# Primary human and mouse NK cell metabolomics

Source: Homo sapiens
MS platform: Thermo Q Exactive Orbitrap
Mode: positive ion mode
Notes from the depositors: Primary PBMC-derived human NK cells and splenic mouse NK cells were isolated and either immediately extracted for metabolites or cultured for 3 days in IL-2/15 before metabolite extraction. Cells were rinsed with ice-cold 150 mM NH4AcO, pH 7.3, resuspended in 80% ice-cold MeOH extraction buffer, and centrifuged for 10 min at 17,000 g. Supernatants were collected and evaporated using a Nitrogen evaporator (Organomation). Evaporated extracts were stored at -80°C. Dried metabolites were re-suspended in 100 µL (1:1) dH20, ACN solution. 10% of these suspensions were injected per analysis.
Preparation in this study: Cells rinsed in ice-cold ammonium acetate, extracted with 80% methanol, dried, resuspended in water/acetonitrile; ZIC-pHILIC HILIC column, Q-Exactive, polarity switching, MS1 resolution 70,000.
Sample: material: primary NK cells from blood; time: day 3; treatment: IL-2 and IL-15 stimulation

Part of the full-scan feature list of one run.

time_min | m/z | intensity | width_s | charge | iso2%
9.89 | 103.087 | 1.1e4 | 17 | - | -
9.89 | 708.079 | 1.0e4 | 45 | - | -
9.89 | 151.096 | 7.2e3 | 126 | - | -
9.89 | 273.144 | 6.5e3 | 28 | - | -
9.89 | 242.907 | 5.7e3 | 24 | - | -
9.89 | 991.110 | 5.5e3 | 14 | - | -
9.95 | 115.075 | 1.3e4 | 370 | - | -
9.95 | 291.154 | 1.2e4 | 52 | - | -
9.95 | 331.147 | 1.1e4 | 25 | - | -
9.95 | 202.921 | 8.6e3 | 21 | - | -
9.95 | 197.153 | 7.7e3 | 101 | - | -
9.95 | 180.044 | 7.0e3 | 126 | - | -
10.01 | 442.146 | 7.6e4 | 17 | - | -
10.01 | 295.093 | 6.5e4 | 14 | - | -
10.01 | 464.128 | 4.2e4 | 11 | - | -
10.01 | 140.995 | 1.3e4 | 18 | - | -
10.01 | 144.927 | 1.1e4 | 52 | - | -
10.01 | 212.033 | 1.0e4 | 52 | - | -
10.01 | 144.993 | 8.3e3 | 14 | - | -
10.01 | 246.921 | 8.3e3 | 31 | - | -
10.01 | 120.972 | 7.5e3 | 21 | - | -
10.01 | 179.102 | 7.4e3 | 31 | - | -
10.01 | 129.091 | 6.7e3 | 48 | - | -
10.01 | 200.938 | 5.8e3 | 14 | - | -
10.07 | 128.953 | 8.5e4 | 35 | - | -
10.07 | 187.000 | 2.4e4 | 18 | - | -
10.07 | 208.982 | 1.6e4 | 18 | - | -
10.07 | 186.944 | 1.4e4 | 28 | - | -
10.07 | 122.006 | 1.1e4 | 31 | - | -
10.07 | 360.323 | 9.3e3 | 25 | - | -
10.07 | 96.958 | 8.6e3 | 25 | - | -
10.07 | 162.929 | 8.2e3 | 24 | - | -
10.07 | 230.964 | 8.1e3 | 14 | - | -
10.07 | 182.928 | 6.8e3 | 18 | - | -
10.07 | 196.080 | 5.8e3 | 17 | - | -
10.12 | 404.024 | 2.7e4 | 14 | - | -
10.12 | 188.175 | 2.2e4 | 57 | - | -
10.12 | 254.160 | 7.5e3 | 14 | - | -
10.18 | 993.504 | 8.4e4 | 21 | 1 | -
10.18 | 621.067 | 5.8e4 | 24 | - | -
10.18 | 993.304 | 4.7e4 | 27 | - | -
10.18 | 134.045 | 4.4e4 | 14 | - | -
10.18 | 164.128 | 2.2e4 | 24 | - | -
10.18 | 621.944 | 2.1e4 | 24 | - | -
10.18 | 119.086 | 1.1e4 | 105 | - | -
10.18 | 997.901 | 8.2e3 | 37 | - | -
10.18 | 223.954 | 6.5e3 | 21 | - | -
10.18 | 173.136 | 6.1e3 | 24 | - | -
10.18 | 147.113 | 5.6e3 | 21 | - | -
10.18 | 155.081 | 5.0e3 | 21 | - | -
10.24 | 621.568 | 1.1e5 | 24 | - | -
10.24 | 828.421 | 1.0e5 | 24 | - | -
10.24 | 827.920 | 1.0e5 | 24 | 3 | -
10.24 | 709.646 | 9.1e4 | 24 | 1 | -
10.24 | 710.505 | 7.5e4 | 24 | 1 | -
10.24 | 993.705 | 7.1e4 | 24 | - | -
10.24 | 993.905 | 6.8e4 | 24 | - | -
10.24 | 827.752 | 4.0e4 | 24 | 1 | -
10.24 | 994.106 | 3.6e4 | 21 | - | -
10.24 | 621.818 | 3.6e4 | 24 | - | -
10.24 | 78.881 | 1.1e4 | 14 | - | -
10.24 | 78.897 | 1.0e4 | 14 | - | -
10.24 | 998.099 | 9.7e3 | 24 | - | -
10.24 | 280.934 | 8.2e3 | 45 | - | -
10.24 | 302.917 | 7.8e3 | 38 | - | -
10.24 | 707.642 | 7.6e3 | 24 | - | -
10.24 | 83.015 | 6.5e3 | 17 | - | -
10.24 | 318.938 | 5.9e3 | 17 | - | -
10.24 | 536.164 | 5.7e3 | 20 | - | -
10.24 | 703.359 | 5.6e3 | 31 | - | -
10.30 | 746.096 | 4.1e4 | 14 | - | -
10.30 | 993.103 | 2.3e4 | 27 | - | -
10.30 | 298.187 | 1.1e4 | 20 | - | -
10.30 | 84.012 | 6.3e3 | 41 | - | -
10.30 | 141.066 | 6.1e3 | 33 | - | -
10.35 | 278.987 | 1.1e5 | 17 | - | -
10.35 | 149.023 | 1.1e5 | 57 | - | -
10.35 | 300.969 | 3.3e4 | 14 | - | -
10.35 | 250.139 | 2.7e4 | 27 | - | -
10.35 | 188.115 | 2.1e4 | 14 | - | -
10.35 | 238.994 | 1.9e4 | 17 | - | -
10.35 | 112.116 | 1.1e4 | 68 | - | -
10.35 | 309.094 | 1.1e4 | 37 | - | -
10.35 | 81.070 | 8.8e3 | 157 | - | -
10.35 | 348.069 | 6.4e3 | 17 | - | -
10.35 | 169.097 | 6.0e3 | 34 | - | -
10.35 | 224.127 | 5.7e3 | 99 | - | -
10.41 | 712.647 | 1.1e5 | 23 | 1 | -
10.41 | 239.138 | 1.0e5 | 177 | - | -
10.41 | 830.753 | 9.2e4 | 23 | 2 | -
10.41 | 623.567 | 8.0e4 | 30 | - | -
10.41 | 212.087 | 7.7e4 | 91 | - | -
10.41 | 711.931 | 7.7e4 | 27 | 1 | -
10.41 | 830.586 | 6.1e4 | 27 | 3 | -
10.41 | 831.088 | 5.9e4 | 30 | - | -
10.41 | 996.703 | 5.0e4 | 23 | - | -
10.41 | 996.904 | 3.9e4 | 30 | - | -
10.41 | 623.818 | 3.0e4 | 23 | - | -
10.41 | 997.305 | 2.2e4 | 23 | - | -
10.41 | 996.303 | 1.7e4 | 20 | - | -
10.41 | 311.313 | 1.2e4 | 101 | - | -
10.41 | 163.148 | 1.1e4 | 167 | - | -
10.41 | 165.091 | 8.4e3 | 60 | - | -
10.41 | 201.160 | 7.7e3 | 46 | - | -
10.41 | 352.320 | 6.9e3 | 75 | - | -
10.41 | 125.060 | 5.3e3 | 20 | - | -
10.47 | 623.191 | 9.1e4 | 30 | 2 | -
10.47 | 262.887 | 6.4e4 | 14 | - | -
10.47 | 137.983 | 6.2e4 | 14 | - | -
10.47 | 712.790 | 5.9e4 | 20 | 1 | -
10.47 | 996.503 | 4.0e4 | 27 | 1 | -
10.47 | 202.997 | 3.5e4 | 17 | - | -
10.47 | 997.104 | 3.3e4 | 23 | - | -
10.47 | 623.066 | 3.0e4 | 30 | - | -
10.47 | 830.419 | 2.7e4 | 23 | 1 | -
10.47 | 635.140 | 2.4e4 | 14 | - | -
10.47 | 183.965 | 1.7e4 | 14 | - | -
10.47 | 623.943 | 1.7e4 | 27 | - | -
10.47 | 284.869 | 1.6e4 | 14 | - | -
10.47 | 354.026 | 1.4e4 | 14 | - | -
10.47 | 228.123 | 1.3e4 | 56 | - | -
10.47 | 252.963 | 1.2e4 | 36 | - | -
10.47 | 179.981 | 1.2e4 | 14 | - | -
10.47 | 218.974 | 1.2e4 | 14 | - | -
10.47 | 202.958 | 1.1e4 | 14 | - | -
10.47 | 200.164 | 1.0e4 | 167 | - | -
10.47 | 244.023 | 9.5e3 | 14 | - | -
10.47 | 177.948 | 9.1e3 | 14 | - | -
10.47 | 340.357 | 8.2e3 | 67 | - | -
10.47 | 198.943 | 8.0e3 | 41 | - | -
10.47 | 212.070 | 7.8e3 | 41 | - | -
10.47 | 153.127 | 7.6e3 | 133 | - | -
10.47 | 332.322 | 7.5e3 | 19 | - | -
10.47 | 181.158 | 7.3e3 | 101 | - | -
10.47 | 157.086 | 6.7e3 | 60 | - | -
10.47 | 244.133 | 6.3e3 | 51 | - | -
10.47 | 225.123 | 6.3e3 | 64 | - | -
10.47 | 155.070 | 5.6e3 | 38 | - | -
10.52 | 164.920 | 7.5e4 | 23 | - | -
10.52 | 189.160 | 6.5e4 | 13 | - | -
10.52 | 263.087 | 1.5e4 | 13 | - | -
10.52 | 117.091 | 8.8e3 | 79 | - | -
10.52 | 210.112 | 7.1e3 | 40 | - | -
10.63 | 160.076 | 3.6e4 | 36 | - | -
10.63 | 140.143 | 1.3e4 | 47 | - | -
10.63 | 405.199 | 1.2e4 | 19 | - | -
10.63 | 261.120 | 1.0e4 | 19 | - | -
10.68 | 129.018 | 9.2e4 | 16 | - | -
10.68 | 139.002 | 8.8e4 | 16 | - | -
10.68 | 194.030 | 5.7e4 | 13 | - | -
10.68 | 111.008 | 5.7e4 | 13 | - | -
10.68 | 215.005 | 5.1e4 | 13 | - | -
10.68 | 172.116 | 5.0e4 | 150 | - | -
10.68 | 157.013 | 3.7e4 | 13 | - | -
10.68 | 250.050 | 3.3e4 | 26 | - | -
10.68 | 207.061 | 3.0e4 | 16 | - | -
10.68 | 215.007 | 3.0e4 | 13 | - | -
10.68 | 235.080 | 2.7e4 | 23 | - | -
10.68 | 139.018 | 2.7e4 | 146 | - | -
10.68 | 184.045 | 2.3e4 | 16 | - | -
10.68 | 236.072 | 1.9e4 | 23 | - | -
10.68 | 240.142 | 1.7e4 | 101 | - | -
10.68 | 154.086 | 1.7e4 | 101 | - | -
10.68 | 215.002 | 1.4e4 | 16 | - | -
10.68 | 230.981 | 1.3e4 | 16 | - | -
10.68 | 228.035 | 1.3e4 | 13 | - | -
10.68 | 181.082 | 1.1e4 | 16 | - | -
10.68 | 832.086 | 1.1e4 | 33 | - | -
10.68 | 112.108 | 1.1e4 | 36 | - | -
10.68 | 212.164 | 8.2e3 | 153 | - | -
10.68 | 196.080 | 7.4e3 | 95 | - | -
10.68 | 99.044 | 6.6e3 | 26 | - | -
10.73 | 230.990 | 9.7e4 | 16 | - | -
10.73 | 429.012 | 9.6e4 | 13 | 1 | -
10.73 | 289.980 | 7.9e4 | 19 | - | -
10.73 | 484.974 | 5.9e4 | 16 | - | -
10.73 | 166.035 | 4.6e4 | 16 | - | -
10.73 | 290.977 | 4.5e4 | 13 | - | -
10.73 | 140.055 | 4.3e4 | 13 | - | -
10.73 | 171.014 | 3.9e4 | 19 | - | -
10.73 | 115.087 | 3.9e4 | 23 | - | -
10.73 | 97.992 | 3.6e4 | 383 | - | -
10.73 | 212.041 | 3.6e4 | 16 | - | -
10.73 | 291.975 | 3.1e4 | 13 | - | -
10.73 | 428.999 | 3.0e4 | 13 | - | -
10.73 | 272.007 | 3.0e4 | 16 | - | -
10.73 | 150.040 | 2.8e4 | 13 | - | -
10.73 | 276.019 | 2.6e4 | 13 | - | -
10.73 | 235.056 | 2.4e4 | 13 | - | -
10.73 | 126.091 | 1.9e4 | 98 | - | -
10.73 | 210.025 | 1.9e4 | 13 | - | -
10.73 | 423.007 | 1.9e4 | 13 | - | -
10.73 | 168.050 | 1.7e4 | 13 | - | -
10.73 | 191.066 | 1.7e4 | 16 | - | -
10.73 | 426.090 | 1.6e4 | 16 | - | -
10.73 | 466.013 | 1.5e4 | 19 | - | -
10.73 | 450.980 | 1.5e4 | 16 | - | -
10.73 | 189.024 | 1.4e4 | 16 | - | -
10.73 | 161.096 | 1.2e4 | 367 | - | -
10.73 | 124.024 | 1.1e4 | 16 | - | -
10.73 | 359.315 | 7.6e3 | 78 | - | -
10.73 | 248.991 | 7.4e3 | 30 | - | -
10.73 | 179.064 | 6.9e3 | 133 | - | -
10.79 | 278.011 | 7.0e4 | 33 | 1 | 14
10.79 | 506.943 | 3.9e4 | 16 | - | -
10.79 | 312.980 | 1.7e4 | 19 | - | -
10.79 | 192.995 | 1.5e4 | 33 | - | -
10.79 | 450.994 | 1.4e4 | 19 | - | -
10.79 | 252.971 | 1.0e4 | 23 | - | -
10.79 | 462.145 | 8.1e3 | 119 | - | -
10.84 | 341.155 | 6.8e4 | 20 | - | -
10.84 | 299.993 | 1.9e4 | 43 | - | -
10.84 | 123.080 | 1.0e4 | 166 | - | -
10.84 | 251.123 | 9.0e3 | 13 | - | -
10.84 | 276.977 | 8.7e3 | 44 | - | -
10.84 | 128.082 | 6.7e3 | 33 | - | -
10.90 | 334.962 | 1.4e4 | 30 | - | -
10.90 | 121.966 | 8.2e3 | 133 | - | -
10.90 | 324.128 | 8.1e3 | 16 | - | -
10.90 | 127.050 | 4.8e3 | 45 | - | -
10.95 | 841.698 | 8.5e3 | 31 | - | -
10.95 | 244.133 | 3.9e3 | 20 | - | -
11.01 | 285.180 | 4.6e3 | 17 | - | -
11.01 | 105.070 | 4.2e3 | 38 | - | -
11.06 | 383.398 | 5.3e4 | 31 | 1 | -
11.06 | 428.274 | 4.8e4 | 24 | 1 | -
11.06 | 431.383 | 4.3e4 | 27 | 1 | -
11.06 | 161.128 | 3.5e4 | 17 | - | -
11.06 | 339.263 | 2.1e4 | 24 | - | -
11.06 | 298.959 | 9.7e3 | 54 | - | -
11.06 | 398.264 | 8.2e3 | 17 | - | -
11.06 | 238.091 | 5.0e3 | 20 | - | -
11.06 | 210.113 | 4.7e3 | 17 | - | -
11.06 | 246.921 | 4.4e3 | 38 | - | -
11.12 | 284.196 | 2.3e4 | 24 | - | -
11.12 | 505.959 | 1.5e4 | 17 | - | -
11.12 | 483.991 | 1.2e4 | 17 | - | -
11.12 | 257.152 | 1.1e4 | 13 | - | -
11.12 | 274.164 | 5.4e3 | 38 | - | -
11.12 | 170.081 | 4.9e3 | 38 | - | -
11.12 | 300.645 | 4.7e3 | 28 | - | -
11.18 | 258.980 | 2.0e4 | 47 | - | -
11.18 | 322.992 | 1.9e4 | 38 | - | -
11.18 | 460.268 | 5.5e3 | 17 | - | -
11.24 | 82.538 | 4.4e3 | 34 | - | -
11.24 | 185.092 | 3.7e3 | 17 | - | -
11.24 | 178.956 | 3.7e3 | 14 | - | -
11.30 | 141.066 | 5.0e3 | 38 | - | -
11.30 | 150.112 | 4.9e3 | 38 | - | -
11.30 | 167.081 | 4.4e3 | 25 | - | -
11.30 | 142.026 | 4.1e3 | 34 | - | -
11.30 | 131.162 | 4.1e3 | 18 | - | -
11.30 | 327.007 | 3.6e3 | 38 | - | -
11.36 | 137.071 | 1.9e4 | 21 | - | -
11.36 | 112.108 | 9.5e3 | 71 | - | -
11.36 | 166.046 | 7.0e3 | 72 | - | -
11.36 | 163.033 | 4.0e3 | 35 | - | -
11.41 | 164.930 | 2.3e4 | 55 | - | -
11.41 | 186.944 | 2.0e4 | 35 | - | -
11.41 | 125.038 | 1.9e4 | 433 | - | -
11.41 | 122.006 | 1.6e4 | 72 | - | -
11.41 | 318.938 | 8.6e3 | 41 | - | -
11.41 | 164.920 | 7.7e3 | 41 | - | -
11.41 | 136.950 | 7.4e3 | 38 | - | -
11.41 | 841.948 | 7.0e3 | 34 | - | -
11.41 | 222.920 | 6.6e3 | 24 | - | -
11.41 | 181.031 | 6.4e3 | 35 | - | -
11.41 | 200.201 | 5.1e3 | 14 | - | -
11.41 | 304.899 | 4.7e3 | 35 | - | -
11.41 | 135.076 | 4.7e3 | 31 | - | -
11.41 | 149.132 | 4.5e3 | 17 | - | -
11.41 | 89.079 | 4.3e3 | 21 | - | -
11.41 | 210.185 | 4.1e3 | 32 | - | -
11.47 | 128.953 | 9.9e4 | 45 | - | -
11.47 | 193.094 | 1.9e4 | 31 | - | -
11.47 | 203.052 | 1.4e4 | 21 | - | -
11.47 | 144.927 | 1.2e4 | 45 | - | -
11.47 | 212.033 | 1.2e4 | 45 | - | -
11.47 | 179.990 | 1.1e4 | 45 | - | -
11.47 | 202.921 | 1.1e4 | 32 | - | -
11.47 | 96.958 | 1.1e4 | 41 | - | -
11.47 | 381.296 | 1.0e4 | 17 | - | -
11.47 | 165.067 | 9.6e3 | 105 | - | -
11.47 | 244.932 | 9.5e3 | 41 | - | -
11.47 | 275.090 | 8.6e3 | 45 | - | -
11.47 | 274.056 | 8.1e3 | 42 | - | -
11.47 | 201.972 | 8.0e3 | 41 | - | -
11.47 | 190.050 | 6.1e3 | 45 | - | -
11.47 | 220.919 | 5.8e3 | 32 | - | -
11.47 | 353.265 | 5.5e3 | 14 | - | -
11.47 | 115.039 | 5.2e3 | 21 | - | -
11.47 | 266.914 | 4.9e3 | 38 | - | -
11.47 | 198.123 | 3.8e3 | 28 | - | -
11.53 | 202.068 | 1.3e4 | 25 | - | -
11.53 | 405.198 | 1.2e4 | 21 | - | -
11.53 | 120.972 | 1.1e4 | 38 | - | -
11.53 | 162.929 | 9.9e3 | 42 | - | -
11.53 | 360.322 | 7.9e3 | 14 | - | -
11.53 | 220.925 | 7.3e3 | 41 | - | -
11.53 | 121.101 | 6.3e3 | 45 | - | -
11.53 | 161.980 | 5.9e3 | 41 | - | -
11.53 | 137.984 | 5.8e3 | 38 | - | -
11.53 | 182.928 | 5.0e3 | 28 | - | -
11.53 | 352.320 | 4.5e3 | 41 | - | -
11.59 | 166.975 | 6.2e3 | 42 | - | -
11.65 | 88.076 | 8.0e4 | 14 | - | -
11.65 | 211.072 | 1.1e4 | 24 | - | -
11.65 | 212.075 | 1.0e4 | 58 | - | -
11.65 | 362.984 | 8.0e3 | 42 | - | -
11.70 | 212.084 | 1.0e5 | 54 | - | -
11.70 | 147.106 | 7.7e4 | 14 | - | -
11.70 | 130.081 | 4.9e4 | 17 | - | -
11.70 | 225.052 | 2.8e4 | 27 | - | -
11.70 | 361.108 | 1.7e4 | 20 | - | -
11.70 | 123.117 | 1.5e4 | 229 | - | -
11.70 | 383.090 | 1.2e4 | 20 | - | -
11.70 | 660.055 | 1.1e4 | 31 | - | -
11.70 | 331.988 | 9.4e3 | 41 | - | -
11.70 | 108.081 | 9.1e3 | 167 | - | -
11.70 | 213.111 | 9.0e3 | 20 | - | -
11.70 | 263.146 | 8.4e3 | 38 | - | -
11.70 | 380.171 | 8.3e3 | 17 | - | -
11.70 | 122.096 | 8.0e3 | 160 | - | -
11.70 | 215.164 | 7.9e3 | 156 | - | -
11.70 | 582.272 | 6.8e3 | 20 | - | -
11.76 | 148.110 | 1.0e5 | 17 | - | -
11.76 | 315.187 | 1.0e5 | 13 | 1 | -
11.76 | 191.102 | 9.5e4 | 17 | - | -
11.76 | 210.108 | 8.1e4 | 24 | - | -
11.76 | 337.169 | 6.9e4 | 17 | - | -
11.76 | 213.094 | 6.9e4 | 68 | - | -
11.76 | 359.163 | 6.2e4 | 17 | - | -
11.76 | 112.076 | 5.8e4 | 20 | - | -
11.76 | 85.085 | 5.3e4 | 17 | - | -
11.76 | 215.094 | 5.0e4 | 51 | - | -
11.76 | 101.108 | 5.0e4 | 17 | - | -
11.76 | 293.217 | 4.4e4 | 13 | - | -
11.76 | 545.965 | 4.2e4 | 17 | - | -
11.76 | 185.068 | 4.1e4 | 17 | - | -
11.76 | 523.997 | 3.6e4 | 24 | - | -
11.76 | 423.182 | 3.2e4 | 24 | - | -
11.76 | 331.164 | 3.1e4 | 17 | - | -
11.76 | 505.256 | 3.0e4 | 13 | - | -
11.76 | 226.086 | 2.7e4 | 24 | - | -
11.76 | 779.426 | 2.6e4 | 17 | - | -
11.76 | 131.083 | 2.2e4 | 17 | - | -
11.76 | 207.050 | 2.1e4 | 17 | - | -
11.76 | 353.146 | 2.1e4 | 17 | - | -
11.76 | 779.700 | 1.9e4 | 24 | - | -
11.76 | 212.111 | 1.9e4 | 27 | - | -
11.76 | 857.568 | 1.8e4 | 37 | - | -
11.76 | 402.164 | 1.8e4 | 20 | - | -
11.76 | 267.058 | 1.7e4 | 24 | - | -
11.76 | 185.060 | 1.6e4 | 24 | - | -
11.76 | 273.068 | 1.6e4 | 20 | - | -
11.76 | 692.072 | 1.6e4 | 14 | - | -
11.76 | 857.266 | 1.6e4 | 30 | - | -
11.76 | 435.146 | 1.5e4 | 13 | - | -
11.76 | 251.134 | 1.5e4 | 20 | - | -
11.76 | 152.068 | 1.4e4 | 20 | - | -
11.76 | 173.109 | 1.4e4 | 20 | - | -
11.76 | 111.092 | 1.2e4 | 17 | - | -
11.76 | 187.092 | 1.2e4 | 13 | - | -
11.76 | 212.075 | 1.1e4 | 17 | - | -
11.76 | 215.102 | 1.1e4 | 24 | - | -
11.76 | 170.092 | 9.2e3 | 17 | - | -
11.76 | 85.065 | 8.7e3 | 27 | - | -
11.76 | 135.117 | 8.5e3 | 45 | - | -
11.76 | 128.107 | 8.5e3 | 129 | - | -
11.76 | 141.113 | 7.6e3 | 62 | - | -
11.76 | 135.080 | 7.4e3 | 48 | - | -
11.76 | 173.136 | 7.1e3 | 88 | - | -
11.76 | 340.357 | 6.9e3 | 45 | - | -
11.76 | 124.112 | 6.2e3 | 31 | - | -
11.82 | 250.050 | 6.2e4 | 41 | - | -
11.82 | 212.103 | 6.2e4 | 81 | - | -
11.82 | 714.641 | 5.7e4 | 41 | - | -
11.82 | 130.091 | 3.8e4 | 17 | - | -
11.82 | 714.474 | 3.3e4 | 17 | 3 | -
11.82 | 714.975 | 2.8e4 | 24 | - | -
11.82 | 659.670 | 2.6e4 | 27 | - | -
11.82 | 612.766 | 1.8e4 | 13 | - | -
11.82 | 952.409 | 1.6e4 | 20 | - | -
11.82 | 203.070 | 1.3e4 | 24 | - | -
11.82 | 116.962 | 1.1e4 | 173 | - | -
11.82 | 612.551 | 9.6e3 | 20 | - | -
11.82 | 203.223 | 9.3e3 | 27 | - | -
11.82 | 312.325 | 9.1e3 | 55 | - | -
11.82 | 120.024 | 8.7e3 | 84 | - | -
11.82 | 239.148 | 8.5e3 | 48 | - | -
11.82 | 600.282 | 8.0e3 | 24 | - | -
11.82 | 291.023 | 8.0e3 | 24 | - | -
11.87 | 209.074 | 6.4e4 | 31 | - | -
11.87 | 714.557 | 4.1e4 | 43 | - | -
11.87 | 659.823 | 4.0e4 | 20 | - | -
11.87 | 231.069 | 3.0e4 | 27 | - | -
11.87 | 779.607 | 2.7e4 | 40 | - | -
11.87 | 249.067 | 2.5e4 | 27 | - | -
11.87 | 779.881 | 2.4e4 | 30 | - | -
11.87 | 659.592 | 2.3e4 | 47 | - | -
